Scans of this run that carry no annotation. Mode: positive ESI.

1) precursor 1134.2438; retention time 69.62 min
296.3305 : 62, 297.3344 : 47,
552.6071 : 490, 553.6105 : 935,
554.6138 : 448, 580.6384 : 442,
581.6415 : 1000, 582.6450 : 495

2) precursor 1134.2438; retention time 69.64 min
552.7748 : 470, 553.7375 : 874,
554.7349 : 432, 580.8065 : 470,
581.7697 : 1000, 582.7347 : 526

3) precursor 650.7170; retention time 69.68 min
153.1174 : 40, 195.1667 : 20,
295.3248 : 126, 323.3657 : 125,
398.4563 : 30, 632.2878 : 71,
633.0118 : 209, 633.8111 : 1000

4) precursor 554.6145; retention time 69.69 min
535.9008 : 1000, 536.9275 : 64

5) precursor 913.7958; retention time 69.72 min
564.7112 : 121, 565.7639 : 164,
566.7096 : 140, 850.7545 : 108,
853.9897 : 187, 855.9966 : 158,
878.1353 : 132, 895.1680 : 423,
896.1230 : 1000, 896.9923 : 928

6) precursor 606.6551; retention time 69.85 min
533.7437 : 96, 534.7556 : 68,
587.8546 : 85, 588.8454 : 1000,
589.7704 : 91

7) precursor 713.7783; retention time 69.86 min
95.0859 : 23, 109.1011 : 49,
111.1170 : 28, 123.1163 : 30,
132.1383 : 162, 133.1415 : 47,
580.6405 : 59, 581.6416 : 345,
582.6447 : 1000, 695.7323 : 36

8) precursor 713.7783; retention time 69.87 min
580.8870 : 172, 581.8442 : 1000,
582.7675 : 980, 583.6968 : 23,
695.8081 : 33

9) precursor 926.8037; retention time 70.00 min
577.6747 : 108, 578.6995 : 176,
579.6891 : 207, 626.7050 : 147,
627.7096 : 154, 652.7235 : 100,
653.7197 : 117, 892.0028 : 59,
909.0381 : 257, 909.9867 : 1000

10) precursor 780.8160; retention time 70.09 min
389.3906 : 119, 392.4081 : 208,
639.7277 : 191, 715.9862 : 87,
721.6624 : 222, 722.7491 : 144,
727.9005 : 90, 745.9182 : 487,
762.7993 : 1000, 763.7803 : 426

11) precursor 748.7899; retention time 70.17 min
109.1012 : 21, 123.1168 : 32,
184.0732 : 1000, 185.0771 : 34,
608.6612 : 22, 674.7538 : 33,
730.7789 : 31

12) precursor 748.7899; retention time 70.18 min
184.0173 : 53, 364.3157 : 50,
607.6256 : 34, 674.8840 : 60,
695.8685 : 88, 713.0972 : 58,
713.9038 : 1000, 714.8198 : 35,
730.8066 : 271, 731.8873 : 358

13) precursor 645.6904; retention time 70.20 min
393.4684 : 120, 407.4986 : 124,
435.5325 : 145, 477.5499 : 126,
505.6520 : 162, 519.6772 : 138,
547.7100 : 132, 561.7542 : 142,
589.7547 : 120, 627.8081 : 1000

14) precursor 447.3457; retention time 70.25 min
99.1350 : 106, 141.1039 : 648,
149.0363 : 56, 289.1712 : 1000,
307.2499 : 291, 429.5051 : 33,
431.2136 : 122

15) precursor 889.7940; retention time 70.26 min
566.7649 : 144, 577.7014 : 156,
616.7529 : 118, 829.9877 : 262,
831.9397 : 151, 834.0231 : 136,
855.0704 : 260, 871.1068 : 242,
872.0416 : 919, 873.0063 : 1000

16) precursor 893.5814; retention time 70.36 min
340.0771 : 96, 501.5876 : 678,
519.5975 : 1000, 580.7793 : 60,
833.8182 : 45, 834.8582 : 35,
837.8890 : 37, 875.0535 : 176,
875.9901 : 314, 876.7749 : 87

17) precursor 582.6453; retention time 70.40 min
563.9218 : 1000, 564.8337 : 76

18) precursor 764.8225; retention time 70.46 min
623.7246 : 102, 689.9481 : 75,
691.1051 : 30, 704.8987 : 50,
706.7582 : 43, 711.9681 : 94,
728.9409 : 52, 730.0269 : 454,
746.8445 : 688, 747.9089 : 1000

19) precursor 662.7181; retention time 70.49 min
284.3336 : 234, 340.4085 : 1000,
341.3353 : 32, 627.8644 : 35,
644.8033 : 172, 645.8544 : 208

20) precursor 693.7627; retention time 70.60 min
328.3941 : 41, 356.4376 : 57,
633.8601 : 25, 635.6505 : 26,
647.8843 : 38, 658.7126 : 24,
675.0875 : 84, 675.9974 : 224,
676.8401 : 1000

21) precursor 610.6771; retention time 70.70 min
296.3317 : 389, 297.3351 : 453,
298.3383 : 63, 352.3944 : 300,
353.3977 : 489, 354.4008 : 90,
357.3926 : 53, 591.6647 : 450,
592.6680 : 151, 610.6782 : 1000

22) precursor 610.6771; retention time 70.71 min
352.7392 : 104, 353.7132 : 145,
355.3924 : 37, 592.0372 : 1000,
592.9658 : 46

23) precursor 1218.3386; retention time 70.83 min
296.3315 : 22, 591.6631 : 22,
608.6699 : 502, 609.6737 : 1000,
610.6772 : 511

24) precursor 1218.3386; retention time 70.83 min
608.9279 : 560, 609.8544 : 1000,
610.7756 : 499

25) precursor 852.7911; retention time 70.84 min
550.6466 : 83, 551.6776 : 251,
552.6374 : 543, 553.6224 : 529,
577.7012 : 228, 578.6726 : 833,
579.6260 : 1000, 580.6251 : 70,
607.7489 : 72, 835.9376 : 160

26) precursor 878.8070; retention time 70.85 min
550.6539 : 48, 577.7333 : 339,
578.7068 : 967, 579.6614 : 1000,
603.7362 : 107, 604.7100 : 378,
605.6819 : 476, 606.6692 : 77,
607.6995 : 94, 861.9971 : 292

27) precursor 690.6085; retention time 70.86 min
284.3066 : 70, 368.7437 : 95,
369.4059 : 481, 371.4341 : 922,
630.1379 : 108, 654.9907 : 98,
655.8071 : 71, 671.8653 : 173,
672.8375 : 718, 673.7837 : 1000

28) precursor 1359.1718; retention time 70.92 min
708.9227 : 800, 724.7651 : 324,
734.8878 : 460, 736.9113 : 549,
748.8375 : 280, 751.9005 : 318,
753.8929 : 359, 783.0568 : 278,
1340.6514 : 766, 1341.8344 : 1000

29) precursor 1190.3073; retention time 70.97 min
296.3310 : 33, 352.3940 : 21,
580.6392 : 499, 581.6421 : 921,
582.6456 : 442, 608.6697 : 471,
609.6735 : 1000, 610.6772 : 529

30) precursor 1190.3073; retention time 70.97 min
580.8107 : 489, 581.7623 : 879,
582.7637 : 451, 608.8354 : 465,
609.8027 : 1000, 610.7587 : 549,
611.5618 : 22

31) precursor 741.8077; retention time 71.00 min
132.1383 : 190, 133.1416 : 61,
296.3313 : 54, 297.3346 : 67,
353.3971 : 69, 354.4004 : 34,
592.6666 : 72, 608.6705 : 44,
609.6734 : 360, 610.6769 : 1000

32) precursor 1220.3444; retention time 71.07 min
608.6703 : 160, 609.6732 : 645,
610.6768 : 1000, 611.6801 : 664,
612.6833 : 177

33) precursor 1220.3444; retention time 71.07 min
608.9307 : 166, 609.9269 : 664,
610.8871 : 1000, 611.8434 : 658,
612.8254 : 177

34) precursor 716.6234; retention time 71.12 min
370.4558 : 1000, 371.4260 : 595,
372.2250 : 21, 575.7272 : 32,
656.9047 : 26, 697.8735 : 137,
698.8807 : 159, 699.7900 : 428

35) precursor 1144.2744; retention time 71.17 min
536.7936 : 142, 608.8922 : 328,
891.7699 : 702, 892.7726 : 772,
1059.2394 : 156, 1084.1580 : 456,
1085.2188 : 214, 1100.2272 : 170,
1126.2670 : 1000, 1127.2671 : 346

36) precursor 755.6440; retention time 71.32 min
191.2013 : 27, 488.5881 : 86,
608.8203 : 156, 609.8349 : 795,
610.8215 : 1000, 611.8028 : 31,
624.8575 : 35, 697.8547 : 46,
736.9817 : 76, 737.9146 : 489

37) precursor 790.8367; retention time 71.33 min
95.0857 : 26, 109.1011 : 27,
111.1165 : 26, 123.1168 : 29,
125.0000 : 35, 137.1320 : 25,
184.0732 : 1000, 185.0766 : 180,
186.0772 : 59, 716.8011 : 65

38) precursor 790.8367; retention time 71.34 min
183.9720 : 34, 605.6929 : 239,
649.7216 : 22, 716.9808 : 56,
737.9292 : 111, 755.2688 : 58,
755.9458 : 1000, 772.1227 : 30,
773.0491 : 200, 773.9653 : 311

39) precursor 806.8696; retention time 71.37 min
149.0585 : 40, 184.0730 : 1000,
185.0762 : 92, 246.1858 : 45,
255.2620 : 32, 380.6583 : 33,
437.1424 : 162, 438.1488 : 158,
640.6749 : 116, 788.8441 : 107

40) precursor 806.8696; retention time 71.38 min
184.1380 : 96, 437.3446 : 82,
438.2672 : 110, 640.8811 : 88,
730.9943 : 95, 747.6814 : 158,
754.0015 : 149, 771.9623 : 435,
788.9844 : 1000, 790.0680 : 852

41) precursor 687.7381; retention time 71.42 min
431.1955 : 143, 432.2732 : 231,
463.6860 : 116, 505.7452 : 150,
547.7753 : 112, 589.7928 : 132,
603.8824 : 107, 631.9210 : 134,
660.9302 : 121, 669.9092 : 1000

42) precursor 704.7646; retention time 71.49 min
184.0834 : 63, 284.3560 : 318,
326.3919 : 66, 563.6882 : 64,
579.5964 : 83, 668.8594 : 73,
669.8256 : 163, 686.0784 : 146,
686.9263 : 665, 687.9164 : 1000

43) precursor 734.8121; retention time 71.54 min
184.1500 : 43, 367.2490 : 39,
716.0345 : 165, 717.0879 : 236,
717.9177 : 1000

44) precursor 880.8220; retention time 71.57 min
552.6670 : 64, 577.7227 : 243,
578.7106 : 778, 579.6921 : 1000,
580.6888 : 718, 581.6735 : 740,
605.6945 : 150, 606.7087 : 550,
607.7000 : 703, 863.9685 : 192

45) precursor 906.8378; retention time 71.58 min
577.6844 : 189, 578.6750 : 290,
579.6697 : 277, 604.7130 : 470,
605.7063 : 739, 606.6851 : 975,
607.6700 : 1000, 632.7115 : 188,
633.7042 : 254, 889.9697 : 365

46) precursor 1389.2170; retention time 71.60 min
763.7393 : 447, 765.9099 : 341,
766.8934 : 285, 778.8524 : 296,
784.9182 : 250, 791.8102 : 219,
1330.3995 : 401, 1332.2915 : 259,
1371.6519 : 275, 1372.5028 : 1000

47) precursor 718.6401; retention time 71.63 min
351.3348 : 43, 368.7372 : 21,
369.4198 : 433, 370.4087 : 1000,
371.3982 : 620, 577.6541 : 121,
699.9072 : 64, 700.8651 : 134,
701.7792 : 307

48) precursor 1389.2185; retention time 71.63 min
736.9922 : 304, 752.8088 : 352,
763.2941 : 533, 764.9538 : 299,
781.9800 : 311, 783.1635 : 408,
1345.5955 : 303, 1357.6088 : 351,
1363.5920 : 394, 1371.4583 : 1000

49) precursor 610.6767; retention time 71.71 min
591.9595 : 1000, 592.9557 : 72

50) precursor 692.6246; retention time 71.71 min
356.4204 : 110, 369.4532 : 202,
370.4428 : 438, 371.4163 : 268,
634.4003 : 28, 647.0307 : 29,
674.1604 : 85, 675.0156 : 282,
675.8614 : 1000, 676.9124 : 31

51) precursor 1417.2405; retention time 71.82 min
765.9163 : 474, 766.8192 : 344,
778.8195 : 374, 790.9084 : 608,
791.7734 : 370, 792.8353 : 857,
808.9171 : 300, 812.0841 : 308,
1398.6943 : 301, 1399.6544 : 1000

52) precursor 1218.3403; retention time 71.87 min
296.3310 : 116, 297.3344 : 72,
352.3933 : 93, 353.3968 : 83,
590.6606 : 33, 591.6625 : 76,
592.6649 : 34, 608.6696 : 509,
609.6733 : 1000, 610.6768 : 490

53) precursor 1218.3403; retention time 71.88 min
608.8820 : 515, 609.8323 : 1000,
610.7996 : 484

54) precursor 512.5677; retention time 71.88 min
339.3810 : 41, 340.3846 : 39,
356.3885 : 180, 357.3917 : 962,
358.3948 : 1000

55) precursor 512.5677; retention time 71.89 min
327.3561 : 79, 359.1157 : 1000,
360.0327 : 50, 423.6993 : 26,
452.4033 : 34, 454.3792 : 26,
476.5135 : 48, 493.8527 : 33,
494.5182 : 205, 495.4618 : 408

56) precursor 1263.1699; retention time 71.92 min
638.6562 : 369, 639.7341 : 262,
652.7775 : 538, 653.7406 : 806,
1034.1195 : 406, 1204.6116 : 625,
1228.4678 : 368, 1245.8289 : 271,
1246.4429 : 1000, 1247.5720 : 296

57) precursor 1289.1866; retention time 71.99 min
653.8926 : 471, 667.7020 : 290,
679.6863 : 250, 680.6871 : 777,
681.8070 : 910, 835.9580 : 224,
908.9274 : 259, 1202.2236 : 366,
1230.3030 : 580, 1272.5186 : 1000

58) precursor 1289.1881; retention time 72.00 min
487.2567 : 296, 543.2819 : 306,
638.7395 : 405, 652.7966 : 297,
654.8135 : 373, 680.7664 : 1000,
681.8109 : 364, 1090.0203 : 465,
1270.3977 : 402, 1271.3516 : 554

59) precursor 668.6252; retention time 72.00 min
135.9347 : 525, 154.0679 : 502,
176.8201 : 550, 242.0933 : 546,
283.2653 : 1000, 311.2957 : 899,
395.7970 : 662, 445.9740 : 532,
479.5359 : 626, 626.9688 : 620

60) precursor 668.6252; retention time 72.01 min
283.3166 : 41, 311.3556 : 69,
369.4133 : 397, 370.3791 : 1000,
416.3367 : 47, 608.3741 : 32,
610.5089 : 55, 649.8558 : 65,
650.7328 : 256, 651.8121 : 264

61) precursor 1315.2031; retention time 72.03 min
666.6998 : 223, 680.7814 : 1000,
708.8101 : 359, 709.9679 : 295,
710.8568 : 315, 737.8132 : 328,
738.7771 : 356, 766.8142 : 224,
1255.1942 : 367, 1297.5364 : 592

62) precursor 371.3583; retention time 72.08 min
148.1559 : 500, 162.1920 : 967,
204.2463 : 585, 216.2596 : 629,
217.2369 : 600, 234.2979 : 561,
245.2933 : 1000, 275.3200 : 565,
289.3621 : 979, 355.1431 : 825

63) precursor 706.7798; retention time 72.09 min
184.1928 : 43, 552.7839 : 34,
580.4918 : 41, 646.7521 : 29,
648.8114 : 26, 661.0020 : 32,
674.9124 : 36, 688.0248 : 57,
688.8882 : 371, 689.9020 : 1000

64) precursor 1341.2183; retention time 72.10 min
706.7987 : 397, 735.0236 : 487,
735.9122 : 455, 736.7999 : 321,
737.9302 : 503, 739.8936 : 524,
763.0658 : 205, 766.0037 : 242,
766.8149 : 255, 1324.4918 : 1000

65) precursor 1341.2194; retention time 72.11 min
706.7710 : 335, 730.9266 : 406,
734.9203 : 387, 736.8667 : 989,
737.8226 : 309, 738.8420 : 813,
764.8417 : 709, 765.8596 : 769,
766.9757 : 712, 1323.4508 : 1000

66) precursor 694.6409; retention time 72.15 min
325.3271 : 35, 327.3313 : 84,
369.4319 : 694, 371.4271 : 1000,
566.7712 : 35, 658.7774 : 31,
659.7142 : 30, 676.0648 : 44,
676.7479 : 227, 677.7712 : 516

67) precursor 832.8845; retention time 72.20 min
355.1538 : 110, 356.2326 : 39,
538.6975 : 45, 759.0555 : 76,
780.0063 : 79, 797.2550 : 85,
798.0179 : 1000, 814.3981 : 35,
815.0946 : 258, 816.0171 : 249

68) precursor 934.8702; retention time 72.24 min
578.6570 : 497, 579.6797 : 441,
605.7295 : 685, 606.7111 : 1000,
607.6929 : 928, 634.7405 : 603,
635.7218 : 641, 660.7856 : 476,
661.7509 : 619, 918.0374 : 500

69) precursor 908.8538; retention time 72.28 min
578.6889 : 105, 579.7029 : 174,
605.7708 : 237, 606.7202 : 788,
607.7124 : 1000, 608.7230 : 334,
609.7310 : 346, 634.7387 : 201,
635.7542 : 266, 892.0330 : 138

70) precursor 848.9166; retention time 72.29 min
549.6923 : 211, 551.6736 : 94,
575.6541 : 261, 577.7557 : 234,
788.7048 : 46, 796.1392 : 136,
813.1002 : 45, 814.1068 : 368,
830.9368 : 487, 832.0375 : 1000

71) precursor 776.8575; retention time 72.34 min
392.4766 : 28, 758.1984 : 44,
759.1188 : 217, 759.9595 : 1000

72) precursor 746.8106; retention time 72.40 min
184.1275 : 163, 379.3725 : 39,
547.3684 : 60, 605.7353 : 472,
686.6793 : 46, 710.7897 : 67,
711.9884 : 127, 728.8969 : 712,
729.9257 : 1000, 730.9651 : 52

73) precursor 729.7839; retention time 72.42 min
533.7195 : 86, 603.7402 : 107,
631.8685 : 82, 645.8820 : 86,
659.9142 : 96, 673.9141 : 126,
703.0054 : 300, 710.9602 : 90,
711.9283 : 1000, 712.7463 : 143

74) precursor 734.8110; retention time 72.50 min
184.0427 : 55, 356.4252 : 56,
715.9806 : 39, 717.0555 : 191,
717.9330 : 1000

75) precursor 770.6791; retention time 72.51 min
369.3972 : 538, 502.6110 : 34,
629.6929 : 159, 636.8657 : 55,
637.8911 : 280, 638.8835 : 1000,
639.8593 : 624, 751.9585 : 102,
753.0198 : 263, 753.8606 : 200

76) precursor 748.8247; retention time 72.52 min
184.0051 : 24, 272.3433 : 48,
356.4086 : 82, 364.3283 : 36,
381.3089 : 1000, 426.5060 : 26,
607.8002 : 31, 713.8315 : 33,
730.8392 : 283, 731.9008 : 530

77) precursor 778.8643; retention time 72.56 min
392.3908 : 56, 408.4713 : 21,
743.7992 : 88, 760.7891 : 225,
761.9374 : 1000

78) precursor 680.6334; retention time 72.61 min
492.7209 : 822, 520.7621 : 437,
521.7849 : 135, 522.7805 : 175,
590.8568 : 583, 622.6492 : 131,
624.6740 : 210, 662.1047 : 249,
662.7902 : 1000, 663.6806 : 452

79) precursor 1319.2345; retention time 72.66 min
694.3364 : 143, 696.9969 : 167,
708.7684 : 469, 709.9265 : 276,
710.9490 : 358, 736.8309 : 1000,
1245.1011 : 180, 1259.5538 : 271,
1300.7291 : 157, 1301.8142 : 189

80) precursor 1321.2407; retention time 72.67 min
680.7451 : 188, 694.7640 : 1000,
708.7610 : 258, 709.7708 : 279,
732.8870 : 182, 737.9468 : 297,
1093.4354 : 151, 1167.4728 : 163,
1189.8961 : 173, 1303.5433 : 403

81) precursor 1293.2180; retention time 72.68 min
666.8030 : 380, 680.7637 : 326,
681.6267 : 708, 682.7020 : 367,
708.7595 : 387, 709.7401 : 354,
1041.8234 : 334, 1233.3353 : 367,
1235.5046 : 238, 1275.5846 : 1000

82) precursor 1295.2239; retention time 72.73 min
666.7916 : 630, 690.8167 : 352,
692.8322 : 552, 736.8295 : 462,
1042.1439 : 332, 1043.1300 : 678,
1044.1454 : 478, 1083.1941 : 386,
1099.1472 : 327, 1277.4957 : 1000

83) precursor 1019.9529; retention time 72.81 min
369.4208 : 1000, 649.8212 : 248,
651.7215 : 571, 663.8450 : 144,
689.8229 : 221, 697.8124 : 168,
731.8278 : 266, 737.9125 : 435,
743.9056 : 151, 1002.1537 : 240

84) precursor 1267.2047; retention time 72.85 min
639.7665 : 275, 666.7869 : 267,
680.6519 : 231, 941.0509 : 207,
1208.3879 : 242, 1232.7268 : 279,
1236.5272 : 277, 1249.7690 : 402,
1250.5400 : 1000, 1251.5652 : 256

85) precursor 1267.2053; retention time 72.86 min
638.6968 : 876, 639.7863 : 288,
680.7568 : 317, 1207.4725 : 319,
1209.2556 : 277, 1231.8024 : 258,
1235.6846 : 405, 1237.3300 : 539,
1248.7562 : 398, 1249.5251 : 1000

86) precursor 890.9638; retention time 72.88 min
95.0854 : 89, 109.1014 : 66,
123.1166 : 76, 184.0729 : 147,
267.2690 : 84, 324.3426 : 91,
352.3952 : 87, 818.7732 : 65,
872.9523 : 134, 890.9682 : 1000

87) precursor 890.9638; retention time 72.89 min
591.7769 : 120, 603.7729 : 75,
605.8120 : 96, 606.7861 : 62,
816.1351 : 75, 838.1324 : 142,
855.4254 : 73, 856.1849 : 564,
873.0803 : 626, 874.0909 : 1000

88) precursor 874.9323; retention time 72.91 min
538.8048 : 46, 575.6672 : 79,
577.7369 : 43, 601.6436 : 72,
801.0940 : 79, 822.0500 : 101,
839.1652 : 54, 840.0586 : 1000,
857.0857 : 261, 858.0283 : 377

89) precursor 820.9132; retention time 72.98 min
507.5695 : 138, 535.6008 : 134,
562.6293 : 138, 563.6321 : 379,
564.6360 : 153, 591.6638 : 140,
592.6672 : 62, 801.8992 : 219,
802.9019 : 161, 820.9131 : 1000

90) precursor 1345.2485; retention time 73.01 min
694.7335 : 131, 708.8364 : 123,
709.8997 : 175, 734.8431 : 175,
735.8611 : 204, 736.9951 : 372,
737.9781 : 387, 739.6248 : 149,
1286.5059 : 222, 1328.6077 : 1000

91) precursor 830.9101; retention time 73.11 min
184.0755 : 78, 574.7904 : 88,
689.7827 : 142, 732.9528 : 261,
772.9886 : 117, 795.1029 : 80,
796.0383 : 289, 799.0399 : 114,
813.0336 : 1000, 814.0183 : 904

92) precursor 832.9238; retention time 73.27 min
355.0959 : 120, 356.2999 : 57,
520.6708 : 80, 576.8368 : 97,
590.8881 : 76, 798.0023 : 94,
815.0503 : 700, 816.0576 : 1000

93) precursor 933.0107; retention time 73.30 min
577.8191 : 237, 605.6784 : 360,
631.7557 : 113, 633.7434 : 259,
659.7751 : 168, 687.7042 : 108,
880.1887 : 146, 898.2025 : 596,
915.1615 : 438, 916.1136 : 1000

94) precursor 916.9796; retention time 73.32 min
594.8462 : 20, 843.0977 : 41,
864.0905 : 127, 881.1680 : 51,
882.1227 : 1000, 883.1694 : 21,
898.1324 : 26, 899.1254 : 228,
900.0887 : 314

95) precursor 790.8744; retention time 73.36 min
184.1346 : 28, 534.7610 : 154,
535.7151 : 55, 592.8944 : 73,
605.7072 : 158, 730.9719 : 35,
756.0599 : 32, 772.9286 : 579,
774.0054 : 1000, 774.8555 : 31

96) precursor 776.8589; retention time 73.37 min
392.4602 : 52, 409.4312 : 39,
757.9131 : 28, 759.1140 : 435,
760.0309 : 1000, 760.6627 : 24

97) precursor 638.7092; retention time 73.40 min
619.9911 : 1000, 620.9869 : 97

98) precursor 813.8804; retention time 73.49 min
561.8118 : 102, 631.8741 : 131,
645.8740 : 108, 673.8269 : 105,
687.9612 : 94, 715.9940 : 124,
729.9952 : 151, 744.0028 : 104,
757.9594 : 132, 795.9985 : 1000

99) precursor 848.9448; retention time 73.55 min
534.8900 : 95, 535.9088 : 164,
590.9749 : 161, 591.9602 : 364,
830.3606 : 1000, 831.3480 : 48

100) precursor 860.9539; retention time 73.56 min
183.1507 : 20, 650.9539 : 28,
802.7251 : 22, 825.2555 : 24,
826.1444 : 25, 842.3708 : 77,
843.2605 : 334, 844.0878 : 1000

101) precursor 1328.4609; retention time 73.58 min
352.3935 : 314, 353.3969 : 109,
356.3892 : 34, 646.7215 : 95,
647.7260 : 95, 664.7321 : 983,
665.7361 : 1000

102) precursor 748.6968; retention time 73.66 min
109.1009 : 27, 111.1176 : 27,
184.0730 : 1000, 272.2998 : 34,
304.3475 : 27, 385.2736 : 38,
520.5810 : 37, 558.9591 : 28,
691.4958 : 26, 730.8134 : 39

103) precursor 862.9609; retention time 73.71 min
372.3972 : 35, 549.6437 : 31,
563.7595 : 53, 577.7054 : 32,
591.7376 : 42, 746.8860 : 36,
827.9951 : 31, 844.2489 : 182,
845.1787 : 433, 846.0623 : 1000

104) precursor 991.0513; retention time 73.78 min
95.0851 : 1000, 97.1011 : 814,
109.1011 : 740, 123.1170 : 475,
191.1049 : 518, 364.9115 : 356,
439.3871 : 336, 516.2020 : 398,
870.2031 : 370, 972.9932 : 966

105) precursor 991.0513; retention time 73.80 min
577.6327 : 562, 579.6791 : 401,
605.6543 : 437, 661.8075 : 60,
663.8730 : 68, 689.7897 : 1000,
691.8369 : 898, 717.8115 : 655,
973.1460 : 165, 974.1399 : 176

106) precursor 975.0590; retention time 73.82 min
651.7834 : 55, 900.2540 : 59,
915.2886 : 77, 917.0524 : 48,
919.0878 : 55, 922.2317 : 239,
940.1368 : 770, 956.3109 : 82,
957.2585 : 517, 958.2378 : 1000

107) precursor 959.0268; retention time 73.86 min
885.1874 : 22, 899.0867 : 27,
906.1227 : 118, 924.1565 : 1000,
925.0151 : 27, 941.0115 : 194,
942.1655 : 326

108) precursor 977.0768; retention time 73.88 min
922.0145 : 30, 941.1913 : 78,
942.2659 : 101, 959.2192 : 1000,
960.1459 : 83

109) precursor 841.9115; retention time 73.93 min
519.6926 : 70, 589.8098 : 86,
645.9116 : 80, 660.0121 : 89,
673.9061 : 119, 688.0276 : 93,
716.0035 : 78, 758.0078 : 69,
824.0740 : 1000, 825.1067 : 90

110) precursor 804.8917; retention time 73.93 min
184.0732 : 28, 244.2631 : 24,
272.2947 : 88, 282.3155 : 131,
296.3311 : 304, 300.3258 : 1000,
328.3573 : 61, 356.3885 : 45,
786.8777 : 86, 804.8911 : 477

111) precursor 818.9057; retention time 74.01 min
184.0338 : 22, 562.8259 : 56,
580.7603 : 22, 758.7690 : 24,
772.8839 : 35, 801.0059 : 344,
802.0087 : 1000, 802.7692 : 23

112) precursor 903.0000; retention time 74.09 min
601.7229 : 25, 603.7029 : 148,
651.0746 : 45, 843.1648 : 29,
845.2440 : 36, 867.2390 : 21,
868.2954 : 51, 884.1783 : 95,
885.2556 : 309, 886.1337 : 1000

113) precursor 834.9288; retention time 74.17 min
184.0730 : 1000, 194.7717 : 71,
268.3011 : 85, 334.7405 : 63,
356.3865 : 97, 683.2630 : 63,
736.7690 : 201, 737.7672 : 111,
772.9523 : 66, 832.2775 : 70

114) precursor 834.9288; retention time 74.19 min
355.1506 : 383, 356.1735 : 219,
357.2593 : 173, 505.2430 : 95,
635.6576 : 124, 680.9907 : 264,
776.3715 : 109, 800.0061 : 82,
816.9841 : 706, 817.9962 : 1000

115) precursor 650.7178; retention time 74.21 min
328.3860 : 1000, 329.2790 : 26,
338.4155 : 26, 356.4329 : 258,
632.7849 : 41

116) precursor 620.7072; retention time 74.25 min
620.2066 : 112, 620.9538 : 1000

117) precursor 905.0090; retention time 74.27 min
548.7689 : 24, 577.5109 : 24,
603.7095 : 77, 605.0654 : 36,
605.7681 : 88, 631.7596 : 27,
845.0916 : 22, 886.4309 : 85,
887.1470 : 305, 888.0940 : 1000

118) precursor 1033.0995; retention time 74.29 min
91.9775 : 649, 115.0759 : 1000,
242.7251 : 678, 262.8930 : 673,
279.8951 : 652, 380.1151 : 675,
676.9812 : 675, 706.4066 : 727,
843.1381 : 663, 1015.0576 : 705

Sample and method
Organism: Homo sapiens
Instrument: LTQ Orbitrap Velos
Preparation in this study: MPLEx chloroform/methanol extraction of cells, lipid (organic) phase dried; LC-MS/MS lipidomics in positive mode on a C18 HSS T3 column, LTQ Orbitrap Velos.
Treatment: mock infection (control)
Method: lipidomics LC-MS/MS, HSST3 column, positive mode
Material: primary lung fibroblasts
Time: 12 h
Title: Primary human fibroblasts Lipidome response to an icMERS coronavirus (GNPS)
